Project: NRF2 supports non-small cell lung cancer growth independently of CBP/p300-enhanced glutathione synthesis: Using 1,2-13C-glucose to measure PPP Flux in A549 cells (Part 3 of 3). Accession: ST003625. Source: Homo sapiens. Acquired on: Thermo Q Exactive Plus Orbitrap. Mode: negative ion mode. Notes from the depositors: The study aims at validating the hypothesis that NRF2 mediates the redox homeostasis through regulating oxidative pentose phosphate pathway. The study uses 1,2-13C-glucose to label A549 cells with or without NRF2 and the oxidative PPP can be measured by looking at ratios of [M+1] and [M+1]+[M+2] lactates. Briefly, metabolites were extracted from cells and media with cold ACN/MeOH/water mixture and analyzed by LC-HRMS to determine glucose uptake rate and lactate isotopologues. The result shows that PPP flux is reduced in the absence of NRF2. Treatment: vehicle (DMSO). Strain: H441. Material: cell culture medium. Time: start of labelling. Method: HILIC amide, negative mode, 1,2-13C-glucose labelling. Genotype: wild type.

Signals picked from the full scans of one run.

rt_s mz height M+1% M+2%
293 143.020 1.0e5 - -
293 125.899 2.9e5 - -
293 173.003 2.1e5 - -
293 292.033 9.7e4 - -
293 283.788 9.6e4 - -
293 169.876 2.6e5 - -
293 385.392 1.3e5 - -
293 116.887 1.0e5 - -
293 194.895 8.7e4 - -
294 135.944 9.7e5 - -
294 325.184 1.5e5 - -
294 155.063 9.2e4 - -
294 269.026 8.1e4 - -
294 288.291 4.8e5 - -
294 116.933 4.1e5 - -
294 348.070 1.1e5 - -
294 297.153 1.0e5 - -
294 324.914 8.5e4 - -
294 428.837 8.3e4 - -
294 116.923 1.4e5 - -
294 351.860 1.4e5 - -
294 392.908 1.2e5 - -
294 218.998 1.1e5 - -
295 196.902 4.5e5 - -
295 134.893 3.1e5 - -
295 424.080 8.0e4 - -
295 210.931 5.8e5 - -
295 125.899 2.6e5 - -
295 378.814 1.0e5 - -
295 271.798 8.1e4 - -
295 76.969 1.4e5 - -
295 271.547 1.4e5 - -
296 125.899 2.5e5 - -
296 248.846 9.7e4 - -
296 94.979 1.2e6 - -
296 279.000 1.2e5 - -
296 135.944 1.1e6 - -
296 304.928 8.2e4 - -
297 116.933 4.4e5 - -
297 510.762 1.5e5 - -
297 352.858 8.3e4 - -
297 284.919 1.2e5 - -
297 200.022 1.1e5 - -
297 283.297 1.0e5 - -
297 273.891 1.0e5 - -
298 315.928 2.1e5 - -
298 288.909 1.8e5 - -
298 112.954 7.2e5 - -
298 370.869 1.5e5 - -
298 116.886 1.5e5 - -
298 85.998 1.3e5 - -
298 368.871 1.0e5 - -
299 125.899 2.6e5 - -
299 184.380 1.0e5 - -
299 202.025 9.0e4 - -
299 311.902 8.5e4 - -
299 95.951 7.6e5 - -
299 116.968 1.3e5 - -
300 155.063 9.0e4 - -
300 249.100 8.9e4 - -
300 143.034 8.8e4 - -
300 410.585 8.5e4 - -
301 116.923 1.1e5 - -
302 383.317 3.5e5 - -
302 125.899 2.3e5 - -
302 116.886 1.4e5 - -
302 407.081 8.3e4 - -
302 281.248 7.9e4 - -
302 116.933 4.6e5 - -
302 169.876 2.5e5 - -
302 217.011 1.6e5 - -
302 518.418 8.3e4 145 -
302 112.014 7.9e4 - -
303 303.013 1.7e5 - -
303 216.992 8.0e4 - -
303 116.923 1.2e5 - -
303 394.057 7.9e4 - -
304 125.899 2.6e5 - -
304 248.846 9.5e4 - -
304 293.536 8.0e4 - -
304 326.110 8.0e4 - -
304 116.933 4.5e5 - -
304 355.978 2.3e5 - -
304 99.924 2.1e5 - -
304 283.538 1.1e5 - -
304 310.902 3.5e5 - -
304 371.393 1.2e5 - -
305 233.924 1.9e5 - -
305 217.011 1.8e5 - -
305 238.950 9.4e4 - -
305 234.921 1.2e5 - -
305 218.963 8.1e4 - -
306 388.812 2.1e5 - -
306 311.169 1.9e5 - -
306 390.047 8.6e4 - -
306 131.034 8.2e4 - -
306 125.899 2.7e5 - -
306 116.968 1.3e5 - -
306 155.007 1.1e5 - -
306 378.814 9.5e4 - -
306 155.063 9.4e4 - -
306 249.099 8.4e4 - -
306 194.914 8.1e4 - -
306 392.051 9.4e4 - -
306 352.858 8.0e4 - -
306 116.933 4.5e5 - -
307 116.923 1.2e5 - -
307 388.562 1.8e5 68 -
307 169.086 8.1e4 - -
307 136.990 5.0e5 - -
308 146.965 4.9e5 - -
308 511.759 1.3e5 - -
308 371.393 1.1e5 - -
308 420.902 1.0e5 - -
308 312.899 8.1e4 - -
308 94.979 1.2e6 - -
308 209.934 2.0e5 - -
308 125.899 2.9e5 - -
309 169.876 2.3e5 - -
309 135.944 1.2e6 - -
309 511.425 2.7e5 - -
309 116.886 1.3e5 - -
309 383.818 8.6e4 - -
310 120.021 3.6e5 - -
310 116.924 9.1e4 - -
310 248.846 8.4e4 - -
310 383.567 2.1e5 - -
310 283.537 9.3e4 - -
310 169.876 2.0e5 - -
310 116.969 1.3e5 - -
311 135.944 1.2e6 - -
311 271.798 8.9e4 - -
311 346.260 8.3e4 - -
311 310.849 9.6e4 - -
311 155.063 9.6e4 - -
311 334.938 9.3e4 - -
311 249.099 7.9e4 - -
311 383.066 4.2e5 - -
311 128.034 1.0e5 - -
312 116.968 1.3e5 - -
312 163.051 8.7e4 - -
312 220.970 1.5e5 - -
312 364.889 9.5e4 - -
313 116.933 4.8e5 - -
313 384.060 7.9e4 - -
313 306.251 1.4e5 - -
313 116.923 1.3e5 - -
313 226.875 9.0e4 - -
313 95.980 9.3e4 - -
314 135.944 1.2e6 - -
314 137.939 5.3e5 - -
314 125.899 2.4e5 - -
314 169.876 2.2e5 - -
314 295.920 1.3e5 - -
314 60.019 2.2e5 - -
315 389.063 1.2e5 - -
315 60.014 1.2e5 - -
315 116.923 1.2e5 - -
315 343.059 7.9e4 - -
315 216.992 8.3e4 - -
315 199.097 8.5e4 - -
316 292.891 2.4e5 - -
316 154.994 1.5e5 - -
316 237.030 1.1e5 - -
316 248.846 8.0e4 - -
316 211.931 7.9e4 - -
316 169.876 1.8e5 - -
316 161.913 1.3e5 - -
316 116.923 1.2e5 - -
317 125.899 2.2e5 - -
317 342.925 8.3e4 - -
317 105.988 8.2e4 - -
317 116.933 5.2e5 - -
317 120.021 3.0e5 - -
317 250.981 3.0e5 - -
317 511.090 2.7e5 - -
317 217.011 1.5e5 - -
317 316.982 1.1e5 - -
317 336.898 1.1e5 - -
317 222.968 8.4e4 - -
317 309.171 8.1e4 - -
318 224.877 1.8e5 - -
318 130.956 1.3e5 - -
318 391.908 2.3e5 - -
318 217.011 1.6e5 - -
318 94.979 1.2e6 4 -
318 252.978 1.4e5 - -
318 116.968 1.2e5 - -
318 155.063 9.5e4 - -
318 306.251 8.3e4 - -
319 142.016 2.7e5 - -
319 155.007 1.1e5 - -
319 120.021 2.3e5 - -
320 169.876 1.7e5 - -
320 135.944 1.2e6 - -
320 94.979 1.2e6 - -
320 354.086 1.2e5 - -
320 116.923 1.1e5 - -
320 339.327 8.1e4 - -
321 248.846 8.1e4 - -
321 286.912 3.7e5 - -
321 383.818 1.3e5 - -
321 125.899 3.0e5 - -
322 217.011 1.6e5 - -
322 120.021 1.8e5 - -
322 116.968 9.5e4 - -
322 394.308 9.3e4 - -
323 306.251 8.8e4 - -
323 371.393 8.5e4 - -
323 116.887 1.1e5 - -
323 310.648 8.4e4 - -
324 217.011 1.6e5 - -
324 120.021 2.1e5 - -
324 283.046 9.4e4 - -
324 60.019 2.4e5 - -
324 169.876 2.4e5 - -
324 114.018 9.1e4 - -
324 95.979 9.1e4 - -
324 178.842 7.9e4 - -
325 278.000 9.3e5 - -
325 116.933 4.6e5 - -
325 383.568 2.2e5 - -
325 116.968 1.2e5 - -
325 355.081 8.8e4 - -
325 216.992 8.5e4 - -
325 155.063 1.0e5 - -
325 134.864 9.0e4 - -
325 385.058 8.8e4 - -
325 135.944 1.2e6 - -
327 99.924 1.6e5 - -
327 125.899 2.6e5 - -
328 116.933 5.2e5 - -
328 505.088 8.2e4 - -
328 217.011 1.7e5 - -
328 325.311 8.1e4 - -
328 125.899 2.9e5 - -
328 60.031 1.3e5 - -
328 306.251 9.6e4 - -
328 155.063 8.6e4 - -
329 135.944 1.2e6 - -
329 116.933 5.0e5 - -
329 120.021 2.2e5 - -
330 154.938 1.0e5 - -
330 125.899 2.8e5 - -
330 137.026 8.0e4 - -
331 216.992 8.7e4 - -
331 255.087 8.2e4 - -
331 116.933 4.2e5 - -
332 288.542 8.1e4 - -
332 116.968 1.0e5 - -
332 116.923 1.0e5 - -
332 374.992 3.1e5 - -
332 60.019 2.1e5 - -
332 137.026 9.9e4 - -
332 155.063 9.6e4 - -
332 61.019 1.7e5 - -
333 125.899 2.6e5 - -
333 116.933 4.4e5 - -
333 99.924 1.7e5 - -
333 139.937 8.4e4 - -
333 217.011 1.6e5 - -
334 114.935 1.1e6 - -
334 135.944 1.2e6 - -
334 125.899 2.5e5 - -
334 169.876 2.1e5 - -
334 120.021 1.8e5 - -
335 456.995 1.1e5 - -
335 155.008 1.1e5 - -
336 60.019 1.9e5 - -
336 217.011 1.3e5 - -
336 60.001 1.6e5 - -
336 120.021 1.6e5 - -
336 116.933 4.5e5 - -
337 94.979 1.2e6 - -
337 60.019 2.0e5 - -
337 217.011 1.9e5 - -
337 76.969 1.3e5 - -
338 383.819 1.2e5 - -
338 155.063 1.0e5 - -
338 283.046 8.7e4 - -
338 327.086 1.3e5 - -
338 325.967 8.7e4 - -
339 135.944 1.1e6 - -
339 116.933 4.8e5 - -
339 169.876 2.0e5 - -
340 120.021 1.8e5 - -
341 94.979 1.2e6 - -
341 116.923 8.0e4 - -
342 306.452 8.3e4 - -
342 94.979 1.2e6 - -
342 217.011 1.6e5 - -
342 155.007 1.1e5 - -
343 125.899 3.1e5 - -
343 169.876 1.8e5 - -
343 137.026 9.1e4 - -
343 298.060 7.9e4 - -
344 94.979 1.2e6 6 -
344 78.958 3.0e5 - -
344 62.003 2.6e5 - -
344 155.063 9.9e4 - -
344 116.968 9.3e4 - -
344 116.923 8.0e4 - -
345 135.944 9.7e5 - -
346 125.899 2.6e5 - -
347 136.990 4.7e5 - -
347 187.097 8.0e4 - -
347 137.026 9.5e4 - -
347 216.992 8.0e4 - -
348 116.933 5.1e5 - -
348 169.876 1.6e5 - -
348 217.011 1.3e5 - -
349 94.979 1.2e6 - -
349 154.940 8.2e4 - -
350 123.901 8.3e5 - -
350 425.123 2.9e5 - -
350 369.097 1.5e5 - -
350 155.063 1.0e5 - -
350 496.160 9.4e4 - -
351 169.876 1.6e5 - -
351 127.896 1.5e5 - -
351 94.979 1.2e6 - -
351 328.070 1.4e5 - -
351 155.007 1.0e5 - -
351 116.933 4.7e5 - -
352 125.899 3.4e5 - -
352 169.876 1.9e5 - -
352 154.938 1.0e5 - -
353 137.026 8.0e4 - -
353 173.103 2.8e5 - -
353 65.013 9.9e5 - -
353 62.003 1.9e5 - -
354 125.899 2.8e5 - -
354 123.901 9.0e5 - -
355 136.990 4.6e5 - -
356 224.989 4.6e5 - -
356 398.123 4.2e5 - -
356 125.899 2.7e5 - -
356 469.160 1.3e5 - -
356 327.003 1.1e5 - -
356 155.063 9.4e4 - -
356 217.011 1.3e5 - -
357 94.979 1.2e6 - -
357 169.876 1.7e5 - -
357 191.019 8.1e4 - -
357 125.899 3.2e5 - -
358 155.007 9.7e4 - -
358 154.938 9.4e4 - -
358 60.001 1.5e5 - -
358 186.076 1.5e5 - -
360 169.876 1.6e5 - -
361 94.979 1.2e6 6 -
361 135.944 7.3e5 - -
361 125.899 2.8e5 - -
361 155.063 9.6e4 - -
362 135.944 9.1e5 - -
363 116.968 8.0e4 - -
363 65.013 8.9e5 - -
363 217.011 1.3e5 - -
364 76.969 1.3e5 - -
364 155.007 1.0e5 - -
364 137.026 1.1e5 - -
364 376.734 1.1e5 - -
364 143.990 8.6e4 - -
365 243.033 2.3e5 - -
365 94.979 1.2e6 - -
365 383.567 8.5e4 - -
366 125.899 2.4e5 - -
366 134.893 1.7e5 - -
366 155.063 9.4e4 - -
367 116.933 4.4e5 - -
367 288.040 9.5e4 - -
367 116.968 9.1e4 - -
367 364.562 1.3e5 - -
367 328.046 1.0e5 - -
367 511.091 8.9e4 - -
368 116.933 4.5e5 - -
368 169.876 1.4e5 - -
368 282.795 1.1e5 - -
368 146.907 1.0e5 - -
368 329.030 1.8e5 - -
369 112.954 3.3e5 - -
369 217.011 1.7e5 - -
369 120.021 1.4e5 - -
369 116.933 4.5e5 - -
369 125.899 2.5e5 - -
369 383.066 2.2e5 - -
369 114.935 9.8e5 - -
369 95.951 3.5e5 - -
370 164.011 3.4e5 - -
370 511.425 1.1e5 - -
370 234.983 8.5e4 - -
370 116.968 1.0e5 - -
370 155.063 9.8e4 - -
371 305.023 9.0e4 - -
371 94.979 1.2e6 3 -
371 279.000 1.2e5 - -
371 388.812 9.6e4 - -
371 377.731 1.1e5 - -
371 377.062 3.6e5 - -
371 217.011 1.9e5 - -
